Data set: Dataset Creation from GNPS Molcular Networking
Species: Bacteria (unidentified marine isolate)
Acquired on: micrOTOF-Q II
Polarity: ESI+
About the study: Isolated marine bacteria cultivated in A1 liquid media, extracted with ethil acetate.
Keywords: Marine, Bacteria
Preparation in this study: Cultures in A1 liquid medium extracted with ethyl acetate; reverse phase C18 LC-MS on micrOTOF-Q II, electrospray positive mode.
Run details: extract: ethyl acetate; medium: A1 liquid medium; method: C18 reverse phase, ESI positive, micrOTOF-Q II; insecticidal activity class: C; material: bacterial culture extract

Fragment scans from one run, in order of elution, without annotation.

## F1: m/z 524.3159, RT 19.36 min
105.067 | 100,
133.092 | 26,
269.159 | 24,
298.110 | 30,
339.284 | 46,
403.230 | 73,
507.305 | 42,
522.156 | 53,
522.309 | 43,
524.321 | 29

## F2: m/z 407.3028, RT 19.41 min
115.069 | 93,
117.054 | 98,
118.064 | 100,
223.087 | 65,
271.145 | 65,
318.146 | 62,
329.147 | 74,
342.130 | 62,
364.022 | 60,
405.263 | 88

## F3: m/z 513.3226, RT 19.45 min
98.981 | 25,
103.051 | 14,
105.069 | 100,
106.072 | 10,
121.066 | 26,
339.290 | 97,
340.299 | 29,
435.294 | 9,
475.268 | 10,
494.252 | 11

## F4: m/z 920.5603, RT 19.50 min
105.067 | 62,
119.081 | 54,
309.192 | 46,
339.294 | 56,
389.044 | 48,
400.147 | 59,
427.239 | 53,
474.239 | 100,
589.149 | 51,
905.540 | 60

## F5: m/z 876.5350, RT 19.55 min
105.072 | 75,
121.060 | 50,
311.260 | 52,
360.128 | 85,
413.023 | 56,
437.186 | 81,
502.658 | 55,
510.293 | 52,
560.112 | 52,
860.516 | 100

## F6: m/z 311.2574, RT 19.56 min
91.053 | 100,
107.085 | 47,
115.053 | 83,
121.069 | 59,
123.075 | 59,
131.069 | 45,
132.090 | 46,
275.195 | 43,
276.031 | 51,
277.095 | 58

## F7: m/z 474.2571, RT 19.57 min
285.142 | 7,
311.254 | 22,
333.244 | 9,
344.187 | 7,
377.276 | 7,
431.214 | 100,
432.221 | 19,
433.216 | 9,
472.228 | 10,
474.253 | 40

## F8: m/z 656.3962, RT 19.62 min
105.068 | 53,
121.067 | 22,
269.153 | 19,
313.176 | 12,
315.251 | 100,
316.257 | 20,
535.314 | 14,
639.371 | 83,
640.381 | 36,
656.400 | 99

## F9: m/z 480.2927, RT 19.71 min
103.052 | 11,
105.067 | 100,
106.074 | 13,
121.063 | 27,
269.162 | 10,
359.205 | 86,
360.202 | 11,
443.288 | 11,
463.269 | 18,
464.275 | 13

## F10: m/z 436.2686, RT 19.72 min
105.068 | 95,
121.065 | 23,
315.186 | 100,
316.173 | 22,
374.128 | 15,
391.138 | 20,
419.226 | 33,
420.256 | 22,
434.215 | 26,
434.328 | 13

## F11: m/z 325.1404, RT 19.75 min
91.052 | 40,
105.060 | 61,
107.062 | 59,
115.069 | 66,
133.088 | 33,
280.148 | 100,
281.168 | 34,
282.289 | 52,
292.200 | 50,
311.007 | 37

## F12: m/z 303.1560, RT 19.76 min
101.056 | 33,
105.033 | 46,
128.062 | 32,
142.080 | 100,
143.087 | 29,
155.079 | 27,
169.061 | 29,
253.123 | 30,
267.135 | 53,
285.159 | 37
